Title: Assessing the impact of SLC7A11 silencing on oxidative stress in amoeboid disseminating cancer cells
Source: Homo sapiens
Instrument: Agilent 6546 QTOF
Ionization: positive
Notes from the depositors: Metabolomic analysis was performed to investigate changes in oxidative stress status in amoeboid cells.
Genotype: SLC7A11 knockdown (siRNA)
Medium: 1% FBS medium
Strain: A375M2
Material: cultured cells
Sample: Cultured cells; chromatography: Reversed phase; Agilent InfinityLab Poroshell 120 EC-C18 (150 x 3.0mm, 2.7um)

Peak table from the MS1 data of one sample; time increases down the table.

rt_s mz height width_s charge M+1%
526 338.002 1.2e4 10 1 27
526 120.011 1.2e4 10 - -
526 127.065 1.1e4 11 - -
526 597.037 8.4e3 9 1 51
526 258.004 8.0e3 9 - -
526 375.982 7.7e3 10 - -
526 387.962 6.1e3 10 - -
526 114.033 5.6e3 12 - -
526 379.991 5.4e3 9 - -
526 764.952 5.2e3 9 - -
526 761.860 4.9e3 12 - -
526 390.963 4.7e3 10 - -
526 141.039 4.7e3 7 - -
527 140.070 2.2e4 11 1 11
527 196.036 2.1e4 10 - -
527 249.059 2.0e4 8 - -
527 152.055 2.0e4 11 - -
527 569.932 1.9e4 11 - -
527 529.063 1.9e4 9 1 20
527 742.972 1.9e4 10 1 24
527 383.127 1.4e4 9 - -
527 198.060 1.1e4 10 - -
527 212.075 9.8e3 9 1 26
527 399.988 9.6e3 9 - -
527 515.074 7.4e3 8 - -
527 576.078 7.3e3 8 - -
527 771.097 7.2e3 7 1 35
527 598.057 7.0e3 8 - -
527 138.022 6.9e3 12 - -
527 614.023 6.8e3 8 - -
527 136.006 5.8e3 10 - -
527 541.211 5.6e3 7 - -
527 214.015 5.3e3 8 - -
527 153.056 5.2e3 8 - -
527 200.020 4.7e3 8 - -
528 377.994 2.2e4 12 - -
528 337.135 1.4e4 10 - -
528 461.958 1.3e4 11 1 28
528 396.893 1.3e4 10 - -
528 150.039 1.1e4 12 - -
528 169.065 1.0e4 8 - -
528 205.105 9.0e3 9 - -
528 384.136 8.8e3 9 1 34
528 122.027 6.6e3 9 - -
528 1013.315 6.2e3 8 - -
528 562.090 5.2e3 7 - -
528 110.014 4.8e3 11 - -
528 557.188 4.8e3 7 - -
528 447.002 4.5e3 7 - -
528 111.010 4.5e3 11 - -
528 755.117 4.5e3 6 - -
529 844.761 7.6e3 9 - -
529 116.061 6.0e3 8 - -
529 1013.328 5.3e3 3 - -
529 723.943 4.6e3 10 - -
530 1013.116 7.8e3 10 - -
530 844.439 6.7e3 9 2 91
530 131.072 5.9e3 5 - -
530 103.053 5.1e3 9 - -
530 227.077 5.0e3 8 - -
530 724.087 4.9e3 9 - -
530 105.069 4.8e3 8 - -
531 117.069 1.3e4 8 - -
531 160.075 1.0e4 9 - -
531 116.049 7.3e3 8 - -
531 844.261 7.1e3 10 3 105
531 419.005 6.2e3 6 - -
531 141.056 5.7e3 9 - -
532 374.915 7.3e3 49 - -
532 844.428 7.2e3 9 2 85
533 406.170 1.2e4 6 1 26
533 197.923 5.6e3 17 - -
533 724.231 5.4e3 8 - -
534 239.966 1.0e4 21 - -
534 157.082 4.8e3 6 - -
535 298.868 1.6e4 19 - -
535 319.134 1.1e4 6 - -
535 213.122 1.1e4 5 - -
535 236.908 6.0e3 22 - -
535 216.122 4.5e3 7 - -
536 357.070 8.4e3 8 - -
536 410.817 5.8e3 20 - -
537 198.939 2.1e4 22 1 19
537 198.140 1.1e4 6 - -
537 414.839 6.8e3 21 - -
537 176.979 6.5e3 20 - -
538 265.114 9.1e3 6 - -
538 457.042 7.6e3 6 - -
538 169.132 6.8e3 7 - -
538 155.117 6.1e3 6 - -
538 110.008 4.6e3 22 - -
539 287.096 7.7e3 6 - -
539 143.081 6.3e3 7 - -
539 469.209 6.2e3 9 - -
539 100.039 5.9e3 9 - -
539 215.137 5.8e3 6 - -
540 128.070 1.4e4 9 - -
540 231.119 7.6e3 7 - -
540 158.095 7.2e3 5 - -
540 278.905 5.3e3 20 - -
540 230.889 4.5e3 25 - -
541 214.926 1.8e4 20 - -
541 140.949 1.1e4 22 - -
541 304.885 7.4e3 20 - -
541 100.075 6.9e3 9 - -
541 308.193 5.6e3 7 - -
541 100.963 4.8e3 20 - -
541 182.927 4.7e3 17 - -
542 180.929 2.2e4 21 - -
542 117.930 1.3e4 19 - -
542 126.936 1.1e4 20 - -
542 604.789 9.3e3 21 - -
543 566.843 1.1e4 21 - -
543 136.061 6.3e3 18 - -
543 326.867 5.2e3 46 3 90
544 218.938 1.3e4 21 - -
544 200.928 7.4e3 20 - -
544 282.891 7.2e3 20 - -
544 272.147 5.8e3 7 - -
544 200.899 4.6e3 22 - -
544 224.884 4.5e3 16 - -
545 109.942 1.0e4 19 - -
545 227.174 9.7e3 9 - -
545 441.786 9.4e3 7 2 57
545 118.946 7.4e3 19 - -
545 302.890 7.3e3 20 - -
545 102.942 6.7e3 19 - -
545 127.072 5.9e3 15 - -
545 200.937 5.2e3 19 - -
546 212.088 1.6e4 6 - -
546 246.933 1.4e4 20 - -
546 588.821 9.4e3 48 - -
546 223.140 7.8e3 10 - -
546 118.927 7.5e3 20 - -
546 136.930 7.3e3 21 - -
546 218.910 6.3e3 20 - -
547 599.387 1.3e4 6 1 40
547 211.143 7.0e3 16 - -
547 394.850 6.2e3 72 - -
547 578.362 6.2e3 4 - -
547 648.751 5.8e3 21 - -
547 233.890 5.1e3 18 - -
548 786.767 5.1e3 23 - -
549 124.075 8.4e3 6 - -
549 100.111 6.1e3 8 - -
549 134.098 4.5e3 32 - -
551 212.039 5.6e3 7 - -
552 128.001 1.7e4 17 - -
552 363.160 1.2e4 7 - -
552 174.023 6.1e3 9 - -
552 725.997 5.1e3 17 - -
553 100.027 1.7e4 16 - -
553 168.051 1.4e4 18 - -
553 124.060 1.1e4 16 - -
553 193.093 1.1e4 5 - -
553 143.996 1.0e4 17 - -
553 112.978 8.3e3 15 - -
553 344.042 5.4e3 14 - -
554 138.029 1.7e4 16 - -
554 753.857 6.6e3 16 - -
554 560.959 6.5e3 17 - -
554 671.110 5.3e3 15 - -
554 224.905 5.1e3 15 - -
554 102.091 5.1e3 14 - -
554 492.094 4.6e3 13 - -
555 512.090 1.7e4 15 - -
555 307.139 1.0e4 7 - -
555 123.045 7.9e3 16 - -
555 165.053 7.2e3 6 - -
555 124.042 6.9e3 17 - -
555 752.887 6.6e3 15 - -
555 126.187 5.9e3 10 - -
555 775.841 5.7e3 15 - -
555 107.048 5.5e3 5 - -
555 303.061 5.0e3 14 - -
555 676.749 4.6e3 12 - -
556 135.067 2.0e4 7 - -
556 329.108 1.6e4 6 1 19
556 490.108 1.0e4 14 - -
556 351.091 9.3e3 6 - -
556 342.998 9.1e3 16 - -
556 287.083 8.4e3 15 1 29
556 681.169 7.8e3 5 - -
556 524.016 6.1e3 14 - -
556 299.051 4.7e3 12 - -
556 120.996 4.6e3 13 - -
557 127.065 2.2e4 16 - -
557 621.863 9.6e3 15 - -
557 572.993 9.5e3 14 - -
557 758.902 8.2e3 15 - -
557 183.015 7.2e3 16 - -
557 266.104 6.8e3 12 - -
557 846.207 5.3e3 5 - -
557 336.053 4.9e3 13 - -
558 202.923 2.3e4 25 - -
558 544.993 2.1e4 15 - -
558 182.020 2.0e4 17 - -
558 365.967 1.9e4 15 1 13
558 407.954 1.9e4 15 - -
558 610.805 1.1e4 58 - -
558 491.098 9.2e3 13 - -
558 524.005 9.0e3 15 1 34
558 677.128 8.2e3 14 1 39
558 474.117 7.6e3 12 1 43
558 120.080 7.4e3 7 - -
558 101.011 6.6e3 13 - -
558 361.967 6.4e3 14 - -
558 683.037 6.3e3 13 - -
558 525.002 5.9e3 7 - -
558 341.041 5.6e3 12 - -
558 557.896 5.5e3 15 - -
558 605.894 5.2e3 15 - -
558 609.830 5.1e3 18 - -
558 462.841 4.9e3 18 - -
558 700.953 4.7e3 14 - -
559 265.102 2.2e4 14 - -
559 221.122 2.1e4 9 - -
559 714.941 1.8e4 14 1 19
559 396.895 1.8e4 16 - -
559 418.877 1.6e4 16 - -
559 599.881 1.4e4 15 - -
559 571.884 1.2e4 17 - -
559 167.059 1.0e4 13 - -
559 380.958 9.5e3 14 1 39
559 593.863 8.8e3 17 - -
559 409.180 7.9e3 6 - -
559 550.999 7.4e3 13 1 34
559 956.841 6.3e3 13 - -
559 747.845 6.0e3 10 - -
559 348.053 5.7e3 15 - -
559 738.031 5.7e3 14 - -
559 742.926 5.2e3 13 - -
559 934.850 5.0e3 9 - -
560 848.185 2.0e4 8 1 40
560 331.085 1.9e4 14 - -
560 533.936 1.3e4 15 - -
560 736.920 1.2e4 15 1 26
560 440.859 1.2e4 16 - -
560 220.944 1.1e4 15 - -
560 632.787 1.0e4 13 - -
560 369.041 8.8e3 10 - -
560 668.046 7.9e3 12 - -
560 769.828 7.3e3 15 - -
560 698.964 7.1e3 13 - -
560 732.014 7.1e3 15 - -
560 720.948 7.0e3 15 - -
560 534.080 6.8e3 9 - -
560 420.855 6.3e3 16 - -
560 764.911 6.2e3 13 - -
560 797.825 5.7e3 14 - -
560 616.821 5.5e3 20 - -
560 819.802 4.9e3 12 - -
560 381.941 4.8e3 16 - -
560 841.787 4.7e3 13 - -
560 699.121 4.6e3 8 - -
560 808.742 4.6e3 12 - -
560 328.064 4.6e3 12 - -
561 577.900 2.3e4 15 - -
561 490.096 2.2e4 13 - -
561 452.149 2.0e4 13 1 40
561 496.112 1.6e4 15 1 44
561 566.976 1.3e4 15 - -
561 456.825 1.1e4 44 - -
561 531.006 8.6e3 12 - -
561 791.809 7.3e3 12 - -
561 192.032 7.2e3 12 - -
561 524.994 6.8e3 14 - -
561 594.839 6.6e3 21 1 32
561 654.768 6.6e3 13 - -
561 934.863 6.5e3 12 - -
561 339.964 6.1e3 15 - -
561 813.788 5.3e3 13 - -
561 224.113 5.2e3 12 - -
561 780.885 5.2e3 15 - -
561 380.943 5.0e3 9 - -
561 529.019 4.5e3 14 - -
561 155.153 4.5e3 13 - -
562 363.990 2.1e4 14 1 16
562 112.006 8.8e3 15 - -
562 661.151 8.6e3 14 - -
562 704.012 8.2e3 15 1 36
562 786.898 7.3e3 15 - -
562 150.075 6.9e3 14 - -
562 599.386 6.7e3 8 - -
562 142.015 6.7e3 15 - -
562 742.937 6.6e3 14 - -
562 253.540 6.4e3 13 - -
562 361.946 5.7e3 15 - -
562 710.023 5.1e3 15 - -
562 487.044 4.9e3 13 - -
562 267.099 4.8e3 13 - -
563 190.033 7.5e3 16 - -
563 299.996 7.2e3 13 - -
564 316.210 8.9e3 7 - -
566 114.090 2.2e4 9 - -
567 377.144 5.9e3 6 - -
568 126.935 1.1e4 101 - -
568 200.937 5.5e3 61 - -
568 187.095 5.2e3 6 - -
568 530.339 5.0e3 5 - -
569 407.186 1.3e4 8 1 25
569 196.916 1.2e4 15 - -
569 107.048 9.9e3 7 - -
569 315.012 5.1e3 5 - -
570 372.120 1.8e4 7 1 36
570 251.101 1.1e4 6 - -
570 307.139 8.1e3 7 - -
570 123.043 6.9e3 7 - -
570 134.059 5.5e3 7 - -
570 521.036 5.3e3 6 - -
571 165.053 1.1e4 7 - -
571 262.136 4.9e3 5 - -
572 696.533 1.6e4 5 1 50
572 359.762 1.2e4 6 2 57
572 121.050 5.7e3 45 - -
572 718.517 5.5e3 5 - -
573 432.278 1.1e4 6 - -
573 370.158 9.6e3 7 - -
573 775.098 5.7e3 11 - -
573 143.081 5.7e3 7 - -
573 453.207 5.5e3 4 - -
573 199.940 5.5e3 40 - -
574 113.022 1.6e4 33 - -
574 195.111 8.2e3 8 - -
574 287.097 6.2e3 5 - -
574 155.117 5.5e3 5 - -
574 202.071 5.0e3 15 - -
574 597.146 4.6e3 14 - -
575 133.031 8.9e3 5 - -
575 756.118 8.8e3 12 1 39
575 297.086 6.7e3 6 - -
575 275.566 6.4e3 14 - -
575 128.070 6.3e3 12 - -
575 986.002 6.2e3 13 1 47
575 618.111 6.2e3 11 1 33
575 816.055 5.7e3 13 - -
575 949.058 5.0e3 11 1 42
576 455.157 1.3e4 11 1 26
576 255.096 1.1e4 11 - -
576 810.039 6.1e3 12 1 45
576 300.071 5.9e3 15 - -
576 386.549 4.7e3 12 - -
577 602.146 2.0e4 12 1 31
577 246.168 1.9e4 6 - -
577 370.104 1.8e4 12 1 21
577 158.026 1.6e4 12 - -
577 287.068 1.4e4 11 1 19
577 794.072 1.3e4 13 1 36
577 778.107 1.2e4 13 1 29
577 405.523 1.1e4 11 2 27
577 212.036 7.9e3 12 - -
577 272.184 6.2e3 5 - -
577 756.132 6.0e3 13 - -
577 307.098 5.9e3 12 - -
577 800.086 5.6e3 15 1 44
577 136.061 5.2e3 61 - -
577 416.110 4.9e3 12 - -
577 794.093 4.8e3 9 - -
577 289.211 4.5e3 4 - -
578 669.487 2.2e4 5 1 46
578 291.093 2.1e4 7 1 19
578 340.256 1.6e4 6 1 28
578 267.078 1.3e4 13 - -
578 948.055 1.2e4 13 - -
578 970.032 7.1e3 15 1 49
578 624.127 6.7e3 13 - -
578 421.165 6.5e3 8 - -
578 992.015 6.0e3 12 1 40
578 204.038 5.1e3 15 - -
578 932.086 5.0e3 12 - -
579 261.089 1.2e4 7 - -
579 209.090 1.1e4 12 - -
579 290.580 8.8e3 11 - -
579 633.464 6.1e3 5 - -
579 317.236 5.8e3 6 - -
579 317.542 5.1e3 7 - -
579 774.098 4.8e3 13 - -
580 277.078 1.0e4 7 - -
580 341.076 5.2e3 15 - -
580 970.049 5.0e3 13 - -
580 954.064 4.9e3 14 - -
580 397.535 4.8e3 14 - -
581 147.091 1.7e4 6 - -
581 278.905 5.9e3 63 - -
582 451.212 1.2e4 6 1 27
582 283.071 6.9e3 7 - -
582 100.963 5.0e3 88 - -
584 214.926 1.6e4 15 - -
584 171.112 6.2e3 7 - -
584 118.122 5.7e3 5 - -
584 198.917 4.6e3 13 - -
584 235.104 4.6e3 5 - -
585 476.304 1.1e4 6 - -
585 246.168 9.6e3 5 - -
585 158.968 7.1e3 62 - -
586 218.938 1.6e4 82 - -
586 410.816 7.6e3 88 - -
586 326.115 6.6e3 7 - -
586 255.943 5.1e3 61 - -
587 213.071 8.0e3 9 - -
